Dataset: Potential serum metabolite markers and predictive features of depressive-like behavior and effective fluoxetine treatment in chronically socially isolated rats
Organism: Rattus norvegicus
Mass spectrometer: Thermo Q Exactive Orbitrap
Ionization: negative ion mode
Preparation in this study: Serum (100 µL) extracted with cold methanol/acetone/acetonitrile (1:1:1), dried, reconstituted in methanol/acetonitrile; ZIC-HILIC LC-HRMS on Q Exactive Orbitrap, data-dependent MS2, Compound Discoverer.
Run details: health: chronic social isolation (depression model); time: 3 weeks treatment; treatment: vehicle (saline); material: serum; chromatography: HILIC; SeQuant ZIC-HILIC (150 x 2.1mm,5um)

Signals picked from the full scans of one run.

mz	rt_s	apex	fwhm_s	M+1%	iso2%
162.983	626	3.4e4	26	-	-
116.037	626	3.0e4	66	-	-
275.957	626	2.9e4	17	-	-
146.984	626	2.6e4	20	-	-
210.932	626	2.2e4	13	-	-
172.831	626	1.9e4	17	-	-
121.945	626	1.5e4	17	-	-
77.015	626	1.3e4	16	-	-
110.001	626	1.2e4	17	-	-
127.041	626	1.2e4	20	-	-
132.068	629	3.6e5	13	-	-
128.961	629	2.0e5	29	-	-
98.950	629	1.9e5	17	-	-
220.008	629	1.5e5	13	-	-
221.013	629	1.0e5	23	-	-
241.974	629	9.6e4	13	-	-
66.010	629	9.4e4	39	-	-
146.967	629	8.9e4	17	-	-
192.989	629	8.7e4	17	-	-
233.930	629	7.8e4	23	-	-
278.124	629	7.7e4	20	-	-
114.935	629	6.0e4	13	-	-
172.959	629	4.1e4	26	-	-
142.945	629	2.8e4	20	-	-
112.017	629	1.5e4	13	-	-
188.950	632	3.4e5	13	-	-
173.963	632	3.0e5	13	-	-
171.948	632	2.3e5	17	-	-
155.953	632	2.2e5	13	-	-
101.935	632	1.9e5	10	-	-
244.968	632	1.9e5	13	18	28
117.930	632	1.3e5	17	-	-
145.925	632	1.2e5	13	-	-
201.958	632	1.2e5	13	-	-
128.930	632	7.3e4	13	-	-
203.018	632	5.3e4	17	-	-
245.966	632	4.9e4	13	-	-
89.016	632	4.8e4	46	-	-
96.961	632	4.7e4	26	-	-
174.963	632	3.5e4	13	-	-
174.957	632	3.0e4	20	-	-
267.018	632	2.9e4	20	-	-
224.078	632	2.1e4	33	-	-
199.979	632	2.0e4	13	-	-
157.969	632	1.9e4	13	-	-
121.006	632	1.4e4	13	-	-
112.042	632	1.1e4	23	-	-
190.929	636	4.2e5	13	-	-
146.940	636	2.1e5	13	-	-
111.021	636	1.9e5	10	-	-
89.047	636	1.1e5	43	-	-
303.083	636	7.0e4	13	-	-
102.950	636	4.4e4	26	-	-
146.924	636	3.0e4	30	-	-
247.043	636	3.0e4	13	-	-
130.959	636	2.4e4	13	-	-
134.001	636	1.8e4	23	-	-
194.083	636	1.2e4	23	-	-
211.109	636	1.2e4	17	-	-
165.057	636	1.0e4	20	-	-
95.977	639	1.3e5	17	-	-
263.017	639	2.6e4	17	-	-
217.120	642	7.9e4	10	-	-
625.910	646	5.1e5	10	-	-
374.026	646	4.7e5	10	-	-
709.872	646	3.0e5	10	-	-
627.908	646	2.2e5	10	-	-
459.985	646	1.8e5	10	-	-
128.999	646	1.4e5	16	-	-
218.992	646	7.8e4	26	-	-
120.929	646	6.8e4	20	-	-
286.853	646	6.4e4	16	-	-
454.776	646	4.6e4	16	-	-
534.790	646	3.3e4	16	-	-
89.007	646	2.2e4	36	-	-
309.023	646	2.1e4	26	-	-
552.762	649	4.2e5	13	-	-
720.686	649	3.5e5	13	-	-
468.801	649	3.4e5	13	-	-
636.725	649	3.3e5	13	-	-
884.612	649	2.9e5	13	-	-
384.839	649	2.8e5	13	-	-
804.648	649	2.5e5	13	-	-
118.932	649	2.5e5	20	-	-
758.670	649	2.3e5	13	-	-
340.908	649	1.9e5	13	-	-
424.870	649	1.7e5	16	-	-
760.670	649	1.7e5	13	-	-
300.878	649	1.5e5	13	-	-
508.831	649	1.3e5	13	-	-
60.976	649	1.2e5	13	-	-
256.947	649	1.0e5	20	-	-
448.831	649	8.9e4	20	-	-
142.976	649	8.7e4	13	-	-
592.793	649	8.1e4	13	-	-
616.754	649	7.6e4	16	-	-
426.868	649	5.9e4	13	-	-
676.755	649	5.4e4	13	-	-
132.963	649	5.3e4	13	-	-
370.815	649	5.2e4	16	-	-
510.829	649	4.8e4	13	-	-
700.716	649	4.5e4	13	-	-
84.970	649	4.3e4	13	-	-
74.222	649	4.2e4	13	-	-
538.737	649	4.2e4	16	-	-
145.951	649	4.1e4	20	-	-
618.753	649	3.7e4	13	-	-
254.016	649	3.5e4	13	-	-
216.918	649	3.5e4	13	-	-
784.677	649	2.6e4	13	-	-
202.893	649	2.5e4	13	-	-
372.812	649	2.5e4	16	-	-
122.001	649	2.5e4	26	-	-
89.043	649	2.4e4	26	-	-
386.914	649	2.4e4	16	-	-
94.973	649	2.2e4	43	-	-
109.042	649	1.5e4	46	-	-
128.957	652	4.2e5	16	-	-
364.869	652	1.3e5	20	-	-
280.908	652	1.3e5	23	-	-
115.053	652	1.0e5	13	-	-
128.976	652	1.0e5	16	-	-
532.792	652	9.5e4	20	-	-
170.971	652	6.8e4	16	-	-
342.906	652	3.9e4	13	-	-
450.829	652	3.2e4	13	-	-
288.851	652	2.8e4	16	-	-
366.867	652	2.4e4	20	-	-
282.907	652	2.2e4	20	-	-
442.813	652	2.1e4	13	-	-
315.893	652	1.4e4	20	-	-
196.948	656	7.8e4	26	-	-
132.068	659	1.0e5	13	-	-
126.032	659	2.2e4	26	-	-
697.311	662	2.0e5	10	87	-
269.088	662	2.0e5	16	-	-
138.032	662	3.2e4	23	-	-
186.089	665	2.3e5	10	-	-
221.013	665	1.7e5	13	-	-
132.869	665	1.1e5	19	-	-
66.010	665	8.0e4	16	-	-
98.950	665	4.2e4	16	-	-
245.053	665	3.3e4	19	-	-
243.968	669	3.9e5	16	-	-
207.969	669	3.3e5	16	-	-
86.000	669	2.1e5	26	-	-
99.927	669	9.8e4	23	-	-
96.010	669	8.0e4	23	-	-
173.963	669	5.0e4	23	-	-
155.953	669	4.5e4	23	-	-
145.063	669	3.8e4	13	-	-
135.972	669	3.4e4	19	-	-
89.010	669	2.3e4	10	-	-
89.023	672	3.8e5	55	-	-
159.078	672	9.1e4	16	-	-
171.948	672	8.2e4	19	-	-
127.016	672	5.7e4	19	-	-
564.331	672	2.8e4	19	-	-
117.021	675	2.4e5	19	-	-
187.943	675	1.8e5	13	-	-
455.102	675	1.8e5	13	-	-
232.931	675	1.2e5	13	-	-
242.984	675	1.2e5	16	-	-
175.026	675	1.1e5	16	-	-
235.926	675	1.1e5	13	-	-
118.905	675	8.8e4	26	-	-
230.997	675	8.0e4	13	-	-
115.005	675	7.1e4	13	-	-
126.021	675	5.1e4	19	-	-
150.999	675	3.8e4	29	-	-
112.042	675	3.8e4	16	-	-
162.983	675	3.5e4	19	-	-
151.041	675	2.6e4	26	-	-
166.015	675	2.3e4	16	-	-
126.937	678	3.6e5	29	-	-
105.020	678	2.6e5	13	-	-
131.047	678	1.3e5	13	-	-
144.031	678	1.0e5	16	-	-
89.003	678	9.8e4	78	-	-
293.176	678	8.3e4	10	-	-
191.057	678	5.6e4	13	-	-
159.067	678	4.5e4	19	-	-
187.098	678	3.3e4	16	-	-
203.937	678	2.8e4	16	-	-
110.026	678	2.6e4	23	-	-
322.013	685	4.5e5	13	-	-
254.026	685	3.8e5	13	-	-
115.922	685	8.2e4	55	-	-
84.991	688	3.5e5	32	-	-
112.955	688	3.0e5	19	-	-
100.935	688	1.7e5	32	-	-
112.996	688	1.5e5	29	-	-
154.997	688	1.3e5	36	-	-
108.008	688	7.9e4	29	-	-
144.046	688	5.9e4	69	-	-
113.019	691	3.1e5	29	-	-
127.002	691	2.6e5	32	-	-
698.389	691	2.2e5	13	-	-
595.906	691	1.7e5	16	-	-
248.971	691	1.7e5	29	-	-
